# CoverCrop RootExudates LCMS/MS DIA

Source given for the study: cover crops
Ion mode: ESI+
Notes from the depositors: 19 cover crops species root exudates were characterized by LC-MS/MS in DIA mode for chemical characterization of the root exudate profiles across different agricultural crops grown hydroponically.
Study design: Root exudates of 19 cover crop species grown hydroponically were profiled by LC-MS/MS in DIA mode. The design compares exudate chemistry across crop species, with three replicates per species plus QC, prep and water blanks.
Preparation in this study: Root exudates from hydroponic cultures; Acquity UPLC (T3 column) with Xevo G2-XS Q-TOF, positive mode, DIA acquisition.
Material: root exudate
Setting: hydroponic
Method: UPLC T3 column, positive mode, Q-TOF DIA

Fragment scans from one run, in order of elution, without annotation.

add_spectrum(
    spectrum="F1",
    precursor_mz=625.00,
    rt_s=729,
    data=[(81.070, 10), (95.086, 14), (100.076, 14), (109.101, 10), (124.087, 10), (201.046, 31), (279.093, 30), (283.263, 11), (290.190, 15), (304.206, 10), (311.294, 9), (319.299, 22), (322.252, 8), (367.189, 39), (443.333, 9), (448.210, 64), (449.213, 14), (522.596, 39), (523.600, 15), (583.390, 100), (583.892, 66), (584.393, 22)]
)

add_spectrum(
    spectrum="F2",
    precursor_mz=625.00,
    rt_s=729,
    data=[(81.070, 9), (95.086, 16), (100.076, 15), (109.101, 10), (124.087, 10), (201.047, 33), (279.093, 32), (283.263, 16), (290.191, 16), (304.206, 12), (311.294, 12), (319.299, 23), (367.189, 35), (443.333, 10), (448.210, 70), (449.214, 15), (522.597, 88), (523.600, 33), (546.358, 9), (583.391, 100), (583.892, 62), (584.394, 24)]
)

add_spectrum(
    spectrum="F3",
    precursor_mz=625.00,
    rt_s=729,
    data=[(95.085, 9), (100.076, 11), (109.101, 8), (124.087, 7), (201.046, 22), (279.094, 22), (283.263, 11), (290.190, 11), (304.207, 8), (311.295, 10), (319.300, 16), (367.189, 26), (443.334, 8), (448.210, 48), (449.214, 9), (522.597, 100), (523.601, 37), (524.605, 6), (546.354, 6), (583.391, 74), (583.893, 43), (584.393, 15)]
)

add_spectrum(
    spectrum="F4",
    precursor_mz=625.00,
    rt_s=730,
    data=[(95.086, 6), (100.076, 8), (109.101, 5), (124.087, 6), (201.047, 18), (279.094, 19), (283.262, 8), (290.191, 9), (304.206, 6), (311.294, 6), (319.300, 9), (367.189, 18), (443.333, 6), (448.211, 38), (449.213, 7), (522.597, 100), (523.601, 37), (524.605, 7), (546.356, 6), (583.391, 52), (583.893, 33), (584.394, 12)]
)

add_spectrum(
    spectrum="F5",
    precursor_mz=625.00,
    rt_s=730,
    data=[(100.076, 7), (124.087, 5), (201.046, 15), (279.093, 16), (283.263, 6), (290.191, 8), (304.206, 6), (311.294, 6), (319.300, 5), (367.189, 14), (443.335, 5), (448.210, 34), (449.213, 7), (522.597, 100), (523.600, 36), (524.604, 6), (546.354, 5), (583.391, 46), (583.893, 29), (584.394, 11), (606.396, 4)]
)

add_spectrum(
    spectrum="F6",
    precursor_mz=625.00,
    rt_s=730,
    data=[(100.076, 7), (124.087, 5), (201.046, 16), (279.093, 17), (283.263, 6), (290.190, 9), (304.206, 6), (367.189, 13), (443.334, 5), (448.210, 34), (449.213, 7), (522.596, 100), (523.600, 37), (524.604, 6), (546.354, 6), (583.391, 45), (583.893, 28), (584.393, 10), (606.395, 8), (606.895, 4)]
)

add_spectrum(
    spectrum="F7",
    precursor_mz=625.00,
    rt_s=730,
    data=[(100.076, 7), (124.087, 5), (201.047, 17), (279.094, 19), (283.263, 5), (290.190, 8), (304.207, 6), (308.237, 4), (367.189, 12), (443.335, 5), (448.210, 36), (449.213, 8), (522.597, 100), (523.600, 36), (524.603, 6), (546.354, 7), (546.857, 4), (583.390, 44), (583.892, 27), (584.391, 12), (606.393, 12), (606.895, 7)]
)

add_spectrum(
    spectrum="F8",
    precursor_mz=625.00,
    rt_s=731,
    data=[(100.076, 8), (124.087, 6), (201.047, 19), (279.093, 18), (283.263, 5), (290.190, 9), (304.206, 7), (367.189, 13), (443.334, 6), (448.210, 44), (449.213, 9), (522.597, 100), (523.600, 37), (524.604, 6), (546.354, 8), (583.390, 51), (583.893, 30), (584.389, 16), (584.888, 6), (606.394, 19), (606.895, 12), (607.397, 5)]
)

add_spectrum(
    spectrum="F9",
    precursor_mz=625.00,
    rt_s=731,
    data=[(100.076, 10), (124.087, 8), (201.046, 22), (279.093, 24), (290.190, 12), (304.206, 8), (306.222, 6), (367.189, 14), (443.334, 6), (448.210, 49), (449.214, 10), (522.597, 100), (523.600, 34), (546.354, 10), (546.855, 6), (583.390, 56), (583.892, 35), (584.386, 23), (584.886, 10), (606.394, 29), (606.894, 17), (607.397, 7)]
)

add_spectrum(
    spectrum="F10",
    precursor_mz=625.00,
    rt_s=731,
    data=[(100.076, 13), (124.087, 9), (201.046, 25), (279.093, 27), (290.189, 14), (304.206, 12), (306.221, 7), (367.189, 16), (443.333, 9), (448.210, 64), (449.213, 13), (522.596, 100), (523.600, 35), (546.354, 15), (546.856, 8), (583.390, 68), (583.892, 43), (584.385, 36), (584.885, 17), (606.393, 42), (606.895, 26), (607.396, 10)]
)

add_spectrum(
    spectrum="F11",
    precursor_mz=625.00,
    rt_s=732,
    data=[(100.076, 16), (124.086, 12), (201.047, 36), (279.093, 39), (290.191, 18), (304.206, 17), (367.188, 19), (443.335, 12), (448.210, 81), (449.212, 17), (522.597, 100), (523.600, 37), (546.356, 21), (562.369, 12), (583.391, 85), (583.891, 52), (584.385, 53), (584.884, 27), (585.386, 11), (606.393, 54), (606.894, 30), (607.397, 14)]
)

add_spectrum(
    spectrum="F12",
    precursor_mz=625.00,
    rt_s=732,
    data=[(100.076, 18), (124.087, 15), (201.046, 41), (279.094, 45), (290.191, 21), (304.206, 22), (367.190, 20), (443.334, 15), (448.211, 96), (449.213, 19), (522.597, 100), (523.601, 38), (546.354, 23), (562.369, 20), (583.391, 93), (583.893, 59), (584.385, 78), (584.884, 38), (585.386, 15), (606.393, 57), (606.895, 38), (607.397, 17)]
)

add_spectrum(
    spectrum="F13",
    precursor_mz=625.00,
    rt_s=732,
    data=[(100.076, 20), (201.046, 46), (279.094, 46), (290.189, 25), (304.206, 24), (367.189, 17), (443.335, 14), (448.210, 100), (449.213, 20), (522.597, 89), (523.600, 30), (546.354, 25), (546.855, 15), (562.368, 35), (562.869, 17), (583.391, 89), (583.893, 57), (584.383, 82), (584.884, 49), (585.384, 15), (606.393, 47), (606.894, 28)]
)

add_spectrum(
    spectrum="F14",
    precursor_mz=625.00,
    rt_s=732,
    data=[(100.076, 21), (124.087, 17), (201.046, 45), (279.094, 47), (290.190, 23), (304.206, 25), (367.190, 17), (443.334, 14), (448.210, 100), (449.213, 20), (522.596, 73), (523.601, 26), (546.354, 25), (562.368, 48), (562.870, 25), (583.391, 90), (583.891, 55), (584.384, 85), (584.884, 46), (585.385, 18), (606.394, 34), (606.896, 21)]
)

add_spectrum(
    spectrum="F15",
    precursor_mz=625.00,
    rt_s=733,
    data=[(100.076, 21), (124.087, 17), (201.046, 44), (279.094, 52), (290.190, 24), (304.206, 27), (439.317, 15), (443.333, 16), (448.210, 100), (449.213, 20), (522.597, 62), (523.599, 20), (540.353, 20), (546.356, 27), (562.367, 55), (562.870, 36), (563.373, 16), (583.390, 86), (583.892, 51), (584.384, 78), (584.883, 41), (606.393, 21)]
)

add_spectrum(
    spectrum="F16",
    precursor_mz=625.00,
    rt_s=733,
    data=[(100.076, 22), (124.087, 17), (201.046, 44), (279.094, 44), (290.191, 21), (304.206, 29), (439.318, 20), (443.334, 17), (448.210, 100), (449.213, 20), (522.598, 54), (523.600, 18), (540.354, 31), (540.856, 17), (546.354, 25), (562.367, 69), (562.869, 39), (563.372, 16), (583.390, 81), (583.892, 48), (584.384, 66), (584.884, 34)]
)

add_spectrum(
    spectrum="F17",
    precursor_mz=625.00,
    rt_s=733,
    data=[(100.076, 21), (124.087, 19), (201.047, 54), (279.094, 51), (290.191, 21), (302.191, 16), (304.206, 30), (439.318, 20), (448.211, 100), (449.214, 19), (522.597, 45), (523.602, 15), (540.354, 40), (540.857, 25), (546.354, 27), (562.367, 65), (562.870, 43), (563.370, 16), (583.391, 75), (583.892, 45), (584.385, 49), (584.885, 24)]
)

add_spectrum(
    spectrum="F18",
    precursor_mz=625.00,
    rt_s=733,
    data=[(100.076, 24), (124.087, 18), (201.047, 56), (279.094, 57), (290.191, 26), (302.190, 15), (304.206, 32), (439.318, 19), (443.334, 18), (448.210, 100), (449.214, 19), (518.340, 17), (522.597, 41), (540.355, 59), (540.856, 32), (546.354, 26), (546.856, 16), (562.368, 65), (562.869, 35), (583.391, 73), (583.892, 40), (584.386, 36)]
)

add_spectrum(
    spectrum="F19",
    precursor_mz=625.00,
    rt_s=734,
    data=[(100.076, 23), (124.087, 19), (201.047, 52), (242.248, 18), (279.094, 49), (290.191, 24), (292.116, 15), (304.206, 29), (443.334, 17), (448.210, 100), (449.213, 20), (518.342, 26), (518.844, 15), (522.597, 33), (540.354, 59), (540.856, 31), (546.355, 25), (562.368, 45), (562.870, 28), (583.390, 65), (583.892, 37), (584.389, 23)]
)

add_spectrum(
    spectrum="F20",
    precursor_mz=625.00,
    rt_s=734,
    data=[(100.076, 26), (124.087, 20), (201.046, 51), (242.249, 23), (279.093, 53), (290.190, 22), (292.115, 18), (304.206, 34), (443.333, 19), (448.210, 100), (449.214, 20), (518.342, 41), (518.843, 20), (522.597, 33), (540.354, 69), (540.856, 37), (546.355, 24), (562.368, 38), (562.869, 21), (583.391, 64), (583.893, 37), (584.389, 20)]
)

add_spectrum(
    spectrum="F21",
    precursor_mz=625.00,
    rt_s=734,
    data=[(100.076, 28), (124.087, 23), (201.047, 64), (242.248, 25), (279.094, 59), (290.190, 27), (292.116, 25), (292.206, 16), (302.189, 17), (304.206, 34), (443.334, 23), (448.210, 100), (449.214, 20), (518.342, 54), (518.842, 28), (522.597, 30), (540.355, 61), (540.855, 33), (546.354, 22), (562.367, 24), (583.392, 59), (583.892, 33)]
)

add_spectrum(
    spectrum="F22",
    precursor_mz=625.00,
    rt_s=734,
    data=[(100.076, 30), (124.087, 22), (201.047, 65), (242.248, 22), (279.094, 63), (290.190, 27), (292.116, 27), (292.206, 19), (304.205, 35), (443.334, 20), (448.210, 100), (449.214, 19), (496.328, 24), (518.343, 65), (518.844, 33), (522.597, 34), (540.354, 48), (540.856, 28), (546.353, 22), (582.381, 17), (583.391, 56), (583.893, 34)]
)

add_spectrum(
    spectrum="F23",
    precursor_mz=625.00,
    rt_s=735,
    data=[(100.076, 31), (124.087, 24), (201.046, 69), (279.093, 70), (286.159, 20), (290.190, 33), (292.116, 30), (292.205, 20), (302.191, 20), (304.207, 42), (308.237, 19), (443.334, 25), (448.210, 100), (496.329, 41), (518.341, 65), (518.843, 36), (522.597, 28), (540.355, 36), (540.855, 19), (546.355, 23), (583.392, 57), (583.893, 32)]
)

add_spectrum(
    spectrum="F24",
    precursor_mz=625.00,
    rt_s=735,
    data=[(100.076, 36), (124.087, 27), (201.046, 73), (279.094, 79), (286.159, 22), (290.190, 29), (292.116, 24), (302.191, 21), (304.206, 42), (306.221, 22), (308.236, 22), (443.334, 24), (448.210, 100), (496.329, 49), (496.830, 22), (518.341, 56), (518.843, 31), (522.598, 28), (540.356, 22), (546.354, 21), (583.391, 52), (583.893, 25)]
)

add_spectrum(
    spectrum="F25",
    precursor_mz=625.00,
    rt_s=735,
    data=[(100.076, 37), (124.088, 27), (201.047, 77), (207.033, 21), (279.094, 79), (286.159, 28), (290.191, 36), (292.115, 22), (292.205, 23), (304.207, 51), (306.222, 24), (308.237, 22), (443.334, 27), (448.210, 100), (469.081, 23), (496.330, 55), (496.830, 26), (518.342, 48), (518.844, 25), (522.598, 27), (583.390, 47), (583.892, 30)]
)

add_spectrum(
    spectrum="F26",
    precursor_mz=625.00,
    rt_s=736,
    data=[(100.076, 41), (124.086, 30), (201.046, 89), (207.032, 27), (279.093, 95), (286.160, 32), (290.191, 42), (292.205, 27), (304.206, 56), (306.221, 27), (308.237, 25), (322.253, 23), (443.334, 31), (448.210, 100), (469.081, 29), (474.315, 30), (496.327, 61), (496.829, 32), (518.342, 32), (522.596, 27), (583.391, 50), (583.890, 24)]
)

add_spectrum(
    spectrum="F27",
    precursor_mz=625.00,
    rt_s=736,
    data=[(100.076, 42), (124.087, 33), (201.046, 95), (207.032, 28), (279.094, 100), (286.159, 31), (290.190, 49), (292.206, 26), (304.205, 60), (306.222, 29), (308.236, 27), (320.237, 24), (443.335, 34), (448.209, 93), (469.082, 27), (474.316, 37), (496.328, 58), (496.829, 26), (518.342, 25), (522.597, 26), (583.391, 46), (583.891, 26)]
)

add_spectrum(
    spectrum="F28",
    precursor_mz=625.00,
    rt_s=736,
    data=[(100.076, 49), (124.087, 37), (201.047, 98), (207.033, 28), (279.093, 100), (286.159, 30), (290.190, 61), (292.205, 29), (304.206, 71), (306.221, 34), (308.236, 31), (310.253, 25), (320.237, 25), (322.252, 26), (443.333, 36), (448.210, 88), (457.350, 23), (469.081, 23), (474.316, 38), (496.326, 39), (522.596, 25), (583.389, 44)]
)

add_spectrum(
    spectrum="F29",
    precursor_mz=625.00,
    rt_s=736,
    data=[(100.076, 44), (124.087, 33), (201.046, 94), (279.094, 100), (286.158, 24), (290.190, 66), (292.205, 27), (304.206, 60), (306.221, 34), (308.237, 31), (310.252, 24), (320.237, 24), (322.252, 24), (443.333, 33), (448.210, 78), (457.348, 21), (474.315, 39), (487.359, 22), (496.327, 26), (522.596, 25), (562.405, 29), (583.390, 39)]
)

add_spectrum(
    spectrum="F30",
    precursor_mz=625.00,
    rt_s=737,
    data=[(100.076, 42), (124.088, 30), (201.047, 89), (279.093, 100), (286.159, 20), (290.190, 59), (292.205, 22), (301.075, 23), (304.206, 54), (306.220, 28), (308.237, 26), (310.253, 20), (320.236, 20), (322.251, 20), (443.333, 28), (448.210, 61), (471.235, 18), (474.314, 27), (487.357, 19), (522.596, 19), (562.406, 39), (583.390, 26)]
)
